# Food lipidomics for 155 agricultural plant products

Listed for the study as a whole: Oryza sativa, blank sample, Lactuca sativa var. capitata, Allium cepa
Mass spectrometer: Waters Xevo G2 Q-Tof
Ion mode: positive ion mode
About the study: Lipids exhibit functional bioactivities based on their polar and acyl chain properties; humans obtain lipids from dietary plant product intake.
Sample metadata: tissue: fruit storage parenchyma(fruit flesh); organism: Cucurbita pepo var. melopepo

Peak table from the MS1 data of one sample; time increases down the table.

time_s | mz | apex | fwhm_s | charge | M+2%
574 | 980.886 | 5.4e2 | 6 | - | -
574 | 848.780 | 1.1e3 | 14 | - | -
574 | 893.821 | 9.7e2 | 5 | - | -
574 | 846.747 | 8.3e2 | 4 | 1 | -
574 | 205.082 | 5.6e2 | 3 | - | -
574 | 891.801 | 5.5e2 | 4 | - | -
574 | 116.107 | 5.3e2 | 5 | - | -
574 | 195.122 | 4.8e2 | 7 | - | -
575 | 1007.885 | 7.4e2 | 6 | - | -
575 | 972.806 | 7.1e2 | 4 | - | -
575 | 166.959 | 5.9e2 | 3 | - | -
575 | 119.088 | 5.0e2 | 13 | - | -
575 | 428.377 | 4.5e2 | 2 | - | -
576 | 720.664 | 9.0e2 | 5 | - | -
576 | 857.751 | 4.8e2 | 5 | - | -
576 | 980.839 | 4.7e2 | 5 | - | -
576 | 241.201 | 1.2e3 | 6 | 2 | -
576 | 874.784 | 9.2e2 | 8 | - | -
576 | 413.267 | 7.4e2 | 7 | - | -
576 | 904.815 | 6.2e2 | 6 | - | -
576 | 693.437 | 6.1e2 | 5 | - | -
577 | 279.161 | 1.4e3 | 14 | - | -
577 | 961.810 | 1.3e3 | 4 | - | -
577 | 970.882 | 8.8e2 | 8 | - | -
577 | 371.321 | 1.2e3 | 9 | - | -
577 | 876.792 | 9.5e2 | 6 | - | -
577 | 782.707 | 9.0e2 | 6 | - | -
577 | 982.855 | 6.1e2 | 6 | - | -
577 | 835.752 | 5.2e2 | 4 | - | -
577 | 873.763 | 5.0e2 | 4 | - | -
578 | 519.299 | 1.1e3 | 9 | - | -
578 | 808.767 | 6.4e2 | 6 | - | -
578 | 195.124 | 5.9e2 | 5 | - | -
579 | 736.679 | 7.5e2 | 11 | - | -
579 | 1070.929 | 7.3e2 | 6 | - | -
579 | 695.474 | 5.5e2 | 6 | - | -
579 | 862.803 | 5.0e2 | 11 | 1 | -
579 | 397.382 | 1.3e3 | 7 | - | -
579 | 961.785 | 8.0e2 | 4 | - | -
579 | 444.406 | 7.8e2 | 9 | - | -
579 | 916.824 | 7.4e2 | 6 | - | -
579 | 135.103 | 5.5e2 | 8 | - | -
580 | 677.621 | 1.9e3 | 9 | 1 | 21
580 | 834.747 | 5.3e2 | 7 | - | -
580 | 1084.947 | 4.9e2 | 5 | - | -
580 | 328.276 | 4.5e2 | 7 | - | -
581 | 251.186 | 1.8e3 | 15 | - | -
581 | 190.957 | 1.6e3 | 16 | - | -
581 | 691.507 | 1.2e3 | 6 | - | -
581 | 714.497 | 7.5e2 | 5 | - | -
581 | 811.769 | 6.6e2 | 6 | - | -
581 | 715.580 | 6.4e2 | 5 | - | -
581 | 883.779 | 5.8e2 | 5 | - | -
581 | 919.822 | 5.8e2 | 7 | - | -
581 | 712.487 | 5.5e2 | 12 | - | -
581 | 875.798 | 5.0e2 | 6 | - | -
581 | 721.670 | 5.0e2 | 11 | - | -
582 | 338.343 | 1.2e3 | 16 | - | -
582 | 371.314 | 8.6e2 | 4 | - | -
582 | 428.371 | 5.4e2 | 6 | - | -
583 | 517.307 | 9.1e2 | 9 | - | -
583 | 103.110 | 7.8e2 | 6 | - | -
583 | 826.758 | 4.9e2 | 5 | - | -
583 | 720.683 | 4.6e2 | 5 | - | -
583 | 754.682 | 8.0e2 | 2 | - | -
583 | 151.100 | 7.4e2 | 6 | - | -
583 | 821.748 | 5.7e2 | 6 | - | -
583 | 881.820 | 5.6e2 | 3 | - | -
583 | 393.294 | 4.8e2 | 8 | - | -
584 | 399.339 | 1.4e3 | 4 | - | -
584 | 876.808 | 1.3e3 | 6 | - | -
584 | 945.855 | 1.1e3 | 5 | - | -
584 | 199.170 | 6.0e2 | 6 | - | -
584 | 692.525 | 5.9e2 | 7 | - | -
584 | 916.811 | 5.9e2 | 5 | - | -
584 | 862.786 | 5.4e2 | 5 | - | -
584 | 918.854 | 4.8e2 | 7 | - | -
584 | 850.769 | 1.5e3 | 7 | - | -
584 | 893.819 | 6.7e2 | 6 | - | -
584 | 207.155 | 6.6e2 | 5 | - | -
584 | 420.332 | 5.6e2 | 2 | - | -
584 | 836.819 | 4.6e2 | 6 | - | -
584 | 795.720 | 1.3e3 | 6 | - | -
584 | 782.714 | 9.8e2 | 4 | 1 | -
584 | 151.095 | 9.0e2 | 12 | - | -
584 | 780.715 | 7.9e2 | 6 | - | -
584 | 818.770 | 6.4e2 | 7 | - | -
584 | 694.447 | 5.7e2 | 4 | - | -
584 | 811.760 | 5.4e2 | 3 | - | -
584 | 835.746 | 5.0e2 | 2 | - | -
584 | 111.091 | 4.6e2 | 9 | - | -
585 | 517.295 | 1.2e3 | 3 | - | -
585 | 880.824 | 1.0e3 | 2 | - | -
585 | 864.801 | 8.4e2 | 6 | - | -
585 | 797.735 | 7.5e2 | 2 | - | -
585 | 806.714 | 6.3e2 | 7 | 1 | -
585 | 156.114 | 5.4e2 | 6 | - | -
585 | 716.536 | 4.8e2 | 2 | - | -
585 | 862.776 | 9.8e2 | 2 | 1 | -
585 | 837.774 | 7.7e2 | 13 | - | -
585 | 518.310 | 6.5e2 | 3 | - | -
585 | 864.757 | 5.5e2 | 5 | - | -
585 | 910.793 | 4.7e2 | 5 | - | -
585 | 820.738 | 9.4e2 | 5 | - | -
585 | 735.670 | 7.4e2 | 1 | - | -
585 | 477.358 | 6.3e2 | 7 | - | -
585 | 908.843 | 5.8e2 | 4 | - | -
585 | 449.326 | 5.3e2 | 2 | - | -
585 | 868.733 | 4.6e2 | 4 | - | -
585 | 399.345 | 1.3e3 | 36 | - | -
585 | 850.799 | 1.2e3 | 12 | - | -
585 | 892.842 | 1.1e3 | 2 | 1 | -
585 | 825.769 | 9.9e2 | 4 | - | -
585 | 167.035 | 6.5e2 | 2 | - | -
585 | 1073.010 | 5.5e2 | 4 | - | -
586 | 838.782 | 8.9e2 | 2 | - | -
586 | 909.777 | 8.3e2 | 4 | - | -
586 | 444.404 | 6.9e2 | 5 | - | -
586 | 139.046 | 6.6e2 | 5 | - | -
586 | 728.700 | 6.5e2 | 8 | - | -
586 | 795.733 | 5.5e2 | 4 | - | -
586 | 852.823 | 5.4e2 | 5 | - | -
586 | 226.185 | 4.5e2 | 4 | - | -
586 | 794.718 | 1.1e3 | 19 | - | -
586 | 267.143 | 9.8e2 | 18 | - | -
586 | 865.793 | 6.3e2 | 9 | - | -
586 | 780.700 | 6.2e2 | 3 | - | -
586 | 890.803 | 5.6e2 | 6 | - | -
587 | 103.112 | 1.4e3 | 15 | - | -
587 | 848.769 | 9.3e2 | 5 | - | -
587 | 877.805 | 7.9e2 | 5 | - | -
587 | 182.190 | 7.8e2 | 5 | - | -
587 | 139.050 | 7.7e2 | 5 | - | -
587 | 114.093 | 7.5e2 | 4 | - | -
587 | 235.173 | 7.3e2 | 3 | - | -
587 | 995.896 | 7.0e2 | 8 | - | -
587 | 369.350 | 6.0e2 | 4 | - | -
587 | 946.860 | 5.1e2 | 10 | - | -
587 | 692.535 | 4.9e2 | 5 | - | -
587 | 891.823 | 4.5e2 | 7 | - | -
588 | 986.832 | 1.5e3 | 3 | - | -
588 | 1002.791 | 1.1e3 | 4 | - | -
588 | 875.794 | 8.7e2 | 4 | - | -
588 | 199.174 | 8.3e2 | 4 | - | -
588 | 754.691 | 7.0e2 | 6 | - | -
588 | 990.931 | 5.6e2 | 6 | - | -
588 | 400.343 | 5.4e2 | 4 | - | -
588 | 517.288 | 1.8e3 | 3 | - | -
588 | 193.143 | 1.1e3 | 6 | - | -
588 | 994.875 | 8.1e2 | 6 | - | -
589 | 1001.805 | 1.2e3 | 6 | - | -
589 | 179.071 | 4.8e2 | 9 | - | -
589 | 862.795 | 4.7e2 | 4 | - | -
589 | 900.804 | 6.6e2 | 5 | - | -
589 | 1096.920 | 6.3e2 | 2 | - | -
589 | 195.122 | 5.3e2 | 6 | - | -
589 | 237.163 | 4.7e2 | 3 | - | -
589 | 877.778 | 4.6e2 | 6 | - | -
590 | 149.016 | 7.8e2 | 8 | - | -
590 | 693.427 | 6.9e2 | 6 | - | -
590 | 865.786 | 5.8e2 | 4 | - | -
590 | 894.825 | 5.2e2 | 4 | - | -
591 | 241.201 | 1.4e3 | 11 | - | -
591 | 838.797 | 7.4e2 | 4 | - | -
591 | 661.536 | 6.2e2 | 6 | - | -
591 | 839.787 | 8.8e2 | 7 | - | -
591 | 1023.894 | 8.5e2 | 5 | - | -
591 | 849.770 | 6.3e2 | 5 | - | -
591 | 444.413 | 5.5e2 | 4 | - | -
591 | 946.840 | 5.0e2 | 7 | - | -
592 | 810.746 | 1.5e3 | 24 | - | -
592 | 689.493 | 9.8e2 | 4 | - | -
592 | 865.808 | 7.3e2 | 4 | - | -
592 | 393.293 | 4.6e2 | 4 | - | -
592 | 1009.889 | 1.2e3 | 6 | 1 | 29
592 | 117.088 | 8.9e2 | 3 | - | -
592 | 837.791 | 5.8e2 | 6 | - | -
593 | 865.777 | 8.5e2 | 2 | - | -
593 | 990.912 | 6.6e2 | 5 | - | -
593 | 877.817 | 6.4e2 | 2 | - | -
593 | 935.815 | 5.9e2 | 3 | - | -
593 | 838.783 | 1.1e3 | 5 | - | -
593 | 806.692 | 6.6e2 | 3 | - | -
593 | 400.350 | 6.0e2 | 3 | - | -
593 | 872.771 | 5.9e2 | 10 | - | -
594 | 973.837 | 9.3e2 | 2 | - | -
594 | 371.304 | 7.6e2 | 2 | - | -
594 | 797.757 | 7.6e2 | 2 | - | -
594 | 934.877 | 5.5e2 | 2 | - | -
594 | 477.367 | 5.1e2 | 4 | - | -
594 | 229.197 | 4.8e2 | 3 | - | -
594 | 766.684 | 4.5e2 | 9 | - | -
594 | 782.710 | 1.0e3 | 4 | - | -
594 | 851.765 | 7.4e2 | 2 | - | -
594 | 795.727 | 6.6e2 | 2 | - | -
594 | 413.262 | 6.1e2 | 8 | - | -
594 | 441.302 | 5.3e2 | 2 | - | -
594 | 447.346 | 4.9e2 | 5 | - | -
594 | 449.336 | 1.2e3 | 1 | - | -
594 | 519.302 | 1.1e3 | 6 | - | -
594 | 693.441 | 1.0e3 | 4 | - | -
594 | 893.819 | 8.0e2 | 2 | - | -
594 | 864.779 | 6.1e2 | 2 | - | -
594 | 769.698 | 5.8e2 | 2 | - | -
594 | 171.132 | 5.0e2 | 3 | - | -
594 | 428.380 | 7.7e2 | 6 | - | -
594 | 876.776 | 7.5e2 | 6 | - | -
594 | 811.758 | 7.2e2 | 7 | - | -
594 | 241.703 | 5.7e2 | 4 | - | -
595 | 251.185 | 1.6e3 | 17 | - | -
595 | 836.782 | 1.4e3 | 4 | - | -
595 | 874.786 | 8.6e2 | 4 | - | -
595 | 837.771 | 7.3e2 | 2 | - | -
595 | 691.499 | 5.2e2 | 5 | - | -
595 | 207.154 | 5.0e2 | 4 | - | -
595 | 783.736 | 4.8e2 | 3 | - | -
595 | 244.193 | 4.8e2 | 3 | - | -
595 | 849.783 | 7.5e2 | 8 | - | -
595 | 518.300 | 6.9e2 | 8 | - | -
595 | 309.222 | 6.1e2 | 4 | - | -
595 | 880.839 | 6.0e2 | 2 | - | -
595 | 504.323 | 5.0e2 | 5 | - | -
595 | 338.343 | 1.0e3 | 2 | - | -
595 | 712.488 | 8.3e2 | 4 | - | -
595 | 661.529 | 7.4e2 | 2 | - | -
595 | 944.856 | 7.2e2 | 3 | - | -
595 | 878.836 | 5.6e2 | 2 | - | -
595 | 237.172 | 4.7e2 | 2 | - | -
595 | 279.158 | 1.6e3 | 15 | - | -
595 | 893.828 | 1.1e3 | 3 | 1 | -
595 | 935.791 | 1.1e3 | 3 | - | -
595 | 820.727 | 9.4e2 | 3 | - | -
595 | 520.303 | 5.3e2 | 8 | - | -
595 | 975.826 | 5.2e2 | 3 | - | -
595 | 821.751 | 4.8e2 | 4 | - | -
595 | 846.751 | 4.6e2 | 4 | - | -
596 | 866.826 | 1.0e3 | 3 | - | -
596 | 851.796 | 1.0e3 | 7 | - | -
596 | 878.798 | 1.0e3 | 8 | 1 | -
596 | 971.903 | 9.8e2 | 5 | - | -
596 | 838.774 | 9.3e2 | 14 | - | -
596 | 951.780 | 6.3e2 | 4 | - | -
596 | 166.957 | 5.8e2 | 6 | - | -
596 | 835.742 | 5.4e2 | 2 | - | -
596 | 945.840 | 5.0e2 | 2 | - | -
596 | 1073.017 | 4.9e2 | 4 | - | -
596 | 889.790 | 4.5e2 | 2 | - | -
596 | 444.400 | 8.8e2 | 6 | - | -
596 | 898.781 | 7.5e2 | 2 | - | -
596 | 119.088 | 6.9e2 | 11 | - | -
596 | 312.361 | 5.7e2 | 4 | - | -
596 | 182.186 | 5.1e2 | 4 | - | -
596 | 795.739 | 4.6e2 | 4 | - | -
596 | 972.874 | 1.1e3 | 5 | - | -
596 | 768.702 | 1.1e3 | 4 | - | -
596 | 823.767 | 7.3e2 | 2 | - | -
596 | 974.811 | 7.1e2 | 2 | - | -
596 | 978.779 | 5.1e2 | 4 | - | -
597 | 690.508 | 1.6e3 | 2 | - | -
597 | 837.757 | 1.2e3 | 5 | - | -
597 | 102.092 | 1.0e3 | 3 | - | -
597 | 689.491 | 9.1e2 | 8 | - | -
597 | 977.804 | 5.5e2 | 3 | - | -
597 | 485.432 | 5.4e2 | 3 | - | -
597 | 782.707 | 1.3e3 | 3 | 1 | -
597 | 880.822 | 1.1e3 | 5 | - | -
597 | 714.508 | 6.8e2 | 4 | - | -
597 | 371.320 | 6.3e2 | 6 | - | -
597 | 806.710 | 5.8e2 | 4 | - | -
597 | 400.348 | 5.8e2 | 5 | - | -
597 | 393.298 | 5.6e2 | 5 | - | -
598 | 959.871 | 1.1e3 | 5 | - | -
598 | 977.790 | 9.8e2 | 4 | - | -
598 | 961.814 | 9.2e2 | 7 | - | -
598 | 450.335 | 4.5e2 | 2 | - | -
598 | 962.828 | 1.1e3 | 5 | - | -
598 | 998.901 | 8.2e2 | 7 | - | -
599 | 997.914 | 1.4e3 | 5 | - | -
599 | 139.046 | 1.0e3 | 2 | - | -
599 | 825.777 | 8.8e2 | 3 | - | -
599 | 199.170 | 7.2e2 | 3 | - | -
599 | 717.431 | 6.3e2 | 4 | - | -
599 | 156.111 | 4.7e2 | 3 | - | -
599 | 428.380 | 4.7e2 | 4 | - | -
600 | 881.844 | 6.6e2 | 4 | - | -
600 | 237.167 | 5.6e2 | 5 | - | -
600 | 933.891 | 5.6e2 | 4 | - | -
600 | 714.520 | 4.8e2 | 5 | - | -
600 | 890.793 | 4.8e2 | 3 | - | -
600 | 241.707 | 4.7e2 | 5 | - | -
600 | 810.757 | 1.6e3 | 5 | - | -
600 | 837.782 | 7.8e2 | 3 | - | -
600 | 881.806 | 7.2e2 | 2 | - | -
600 | 157.128 | 5.3e2 | 3 | - | -
600 | 797.737 | 1.0e3 | 6 | - | -
600 | 794.725 | 1.0e3 | 5 | - | -
600 | 892.822 | 9.7e2 | 4 | - | -
600 | 171.134 | 7.8e2 | 3 | - | -
600 | 195.124 | 7.8e2 | 7 | - | -
600 | 695.453 | 7.1e2 | 6 | - | -
600 | 898.761 | 5.4e2 | 3 | - | -
600 | 780.713 | 4.6e2 | 5 | - | -
601 | 139.050 | 5.3e2 | 2 | - | -
601 | 863.776 | 5.2e2 | 1 | - | -
601 | 850.782 | 1.6e3 | 21 | - | -
601 | 808.742 | 1.2e3 | 3 | - | -
601 | 293.169 | 9.8e2 | 2 | - | -
601 | 693.430 | 6.1e2 | 3 | - | -
601 | 878.814 | 6.0e2 | 3 | - | -
601 | 393.291 | 4.8e2 | 2 | - | -
602 | 129.101 | 1.6e3 | 13 | - | -
602 | 848.764 | 1.4e3 | 13 | 1 | -
602 | 808.723 | 1.2e3 | 3 | - | -
602 | 413.273 | 1.2e3 | 2 | - | -
602 | 906.849 | 1.0e3 | 3 | - | -
602 | 881.821 | 1.0e3 | 1 | 1 | -
602 | 795.725 | 8.7e2 | 3 | - | -
602 | 811.745 | 6.6e2 | 7 | - | -
602 | 714.504 | 6.3e2 | 6 | 1 | -
602 | 874.773 | 5.4e2 | 2 | - | -
602 | 824.783 | 1.5e3 | 2 | 1 | -
602 | 918.833 | 1.1e3 | 7 | - | -
602 | 780.700 | 8.5e2 | 2 | - | -
602 | 716.527 | 6.7e2 | 6 | - | -
602 | 151.099 | 6.4e2 | 1 | - | -
602 | 902.814 | 5.7e2 | 6 | - | -
602 | 962.816 | 4.6e2 | 2 | - | -
602 | 690.501 | 1.6e3 | 2 | 1 | -
602 | 824.765 | 1.5e3 | 9 | 1 | -
602 | 517.292 | 1.4e3 | 25 | - | -
602 | 267.146 | 8.0e2 | 2 | - | -
602 | 835.736 | 7.4e2 | 10 | - | -
602 | 309.221 | 6.4e2 | 7 | - | -
602 | 179.068 | 6.0e2 | 6 | - | -
602 | 864.777 | 5.9e2 | 2 | - | -
602 | 769.718 | 5.3e2 | 3 | - | -
602 | 806.721 | 5.0e2 | 11 | - | -
602 | 400.353 | 4.8e2 | 5 | - | -
602 | 792.710 | 4.8e2 | 3 | 1 | -
602 | 860.761 | 4.5e2 | 3 | - | -
603 | 520.293 | 8.7e2 | 2 | - | -
603 | 156.111 | 5.5e2 | 3 | - | -
603 | 821.757 | 4.6e2 | 2 | - | -
603 | 371.311 | 1.3e3 | 3 | - | -
603 | 821.735 | 8.7e2 | 3 | - | -
603 | 919.853 | 6.6e2 | 2 | - | -
603 | 996.874 | 5.7e2 | 3 | - | -
603 | 226.179 | 5.5e2 | 3 | - | -
603 | 900.803 | 7.9e2 | 3 | - | -
603 | 862.787 | 6.1e2 | 4 | - | -
603 | 874.794 | 5.8e2 | 3 | - | -
603 | 846.746 | 4.9e2 | 4 | - | -
603 | 848.756 | 1.3e3 | 5 | - | -
603 | 139.046 | 9.2e2 | 3 | - | -
603 | 876.811 | 9.2e2 | 2 | 1 | -
603 | 689.495 | 9.1e2 | 7 | - | -
603 | 834.745 | 8.9e2 | 6 | - | -
603 | 427.392 | 8.8e2 | 3 | - | -
603 | 768.713 | 7.9e2 | 5 | - | -
603 | 919.834 | 7.2e2 | 6 | - | -
603 | 441.294 | 5.6e2 | 4 | - | -
603 | 119.088 | 5.4e2 | 6 | - | -
604 | 866.806 | 7.2e2 | 3 | - | -
604 | 693.438 | 6.3e2 | 6 | - | -
604 | 477.372 | 5.3e2 | 2 | - | -
604 | 835.759 | 8.2e2 | 3 | - | -
604 | 877.804 | 7.1e2 | 7 | - | -
604 | 852.807 | 6.5e2 | 4 | - | -
604 | 309.225 | 6.2e2 | 5 | - | -
604 | 518.297 | 5.2e2 | 10 | - | -
604 | 809.727 | 1.4e3 | 3 | - | -
604 | 808.744 | 9.5e2 | 5 | - | -
604 | 823.745 | 9.3e2 | 2 | - | -
604 | 444.405 | 9.1e2 | 9 | - | -
604 | 691.493 | 7.8e2 | 3 | - | -
604 | 766.737 | 6.2e2 | 4 | - | -
604 | 919.866 | 4.5e2 | 4 | - | -
604 | 449.336 | 9.3e2 | 3 | - | -
604 | 839.788 | 5.2e2 | 2 | - | -
604 | 393.296 | 4.7e2 | 4 | - | -
605 | 851.782 | 1.3e3 | 3 | - | -
605 | 795.725 | 8.3e2 | 3 | - | -
605 | 119.091 | 7.4e2 | 4 | - | -
605 | 754.679 | 5.7e2 | 6 | - | -
605 | 1035.913 | 5.4e2 | 2 | - | -
605 | 894.845 | 4.7e2 | 4 | - | -
605 | 163.135 | 4.6e2 | 4 | - | -
605 | 782.717 | 7.4e2 | 3 | - | -
605 | 107.071 | 5.6e2 | 4 | - | -
605 | 809.765 | 4.5e2 | 3 | - | -
606 | 901.752 | 6.4e2 | 3 | - | -
606 | 237.171 | 4.6e2 | 6 | - | -
606 | 848.781 | 9.3e2 | 4 | 1 | -
607 | 919.846 | 5.3e2 | 4 | - | -
607 | 892.843 | 4.8e2 | 6 | - | -
608 | 907.835 | 1.7e3 | 4 | - | -
608 | 902.801 | 9.4e2 | 7 | - | -
608 | 794.734 | 9.3e2 | 6 | - | -
608 | 996.874 | 9.0e2 | 4 | - | -
608 | 151.095 | 8.7e2 | 5 | - | -
